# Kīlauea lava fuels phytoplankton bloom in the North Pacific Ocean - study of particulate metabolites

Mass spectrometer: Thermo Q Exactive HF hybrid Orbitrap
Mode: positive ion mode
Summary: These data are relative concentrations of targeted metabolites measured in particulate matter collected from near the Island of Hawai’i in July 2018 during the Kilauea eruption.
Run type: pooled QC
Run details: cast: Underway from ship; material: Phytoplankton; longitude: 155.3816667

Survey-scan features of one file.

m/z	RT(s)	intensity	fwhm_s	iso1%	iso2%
110.0108	617	3.7e4	18	-	-
123.0405	618	8.6e5	58	-	-
215.9800	618	5.0e5	12	-	-
95.0444	618	2.5e5	502	-	-
141.9836	618	1.4e5	35	-	-
184.9856	618	1.2e5	33	-	-
195.0200	618	7.6e4	20	-	-
165.0702	618	7.0e4	63	-	-
94.5460	618	2.0e5	6	-	-
166.0645	618	1.3e5	249	-	-
165.0678	618	1.3e5	169	-	-
99.0141	618	6.7e4	2	-	-
113.5176	618	6.3e4	10	-	-
110.0295	618	3.9e4	18	-	-
163.9906	618	3.6e4	17	-	-
101.9800	618	3.7e4	302	-	-
188.5634	619	1.8e5	10	-	-
90.0088	619	4.8e4	3	-	-
496.3399	619	3.4e4	3	-	-
95.0496	619	1.4e5	5	-	-
174.0335	619	6.7e4	256	-	-
102.0430	619	5.5e4	7	-	-
305.2687	619	6.5e4	4	-	-
190.0582	619	3.6e4	8	-	-
322.2952	620	8.0e4	4	-	-
228.1052	620	3.8e4	18	-	-
307.2268	620	1.1e5	4	-	-
222.5720	620	7.1e4	15	-	-
261.2425	620	4.6e4	3	-	-
143.5621	620	4.6e4	6	-	-
327.2506	620	4.0e4	4	-	-
133.0329	620	3.5e4	7	-	-
112.5199	620	5.7e4	8	-	-
181.0415	620	3.7e4	25	-	-
344.8094	621	4.0e4	45	-	-
163.0753	621	1.1e5	4	-	-
342.8123	621	7.4e4	108	-	-
215.9800	622	4.6e5	41	-	-
192.0618	622	2.0e5	270	-	-
111.0235	622	4.9e4	4	-	-
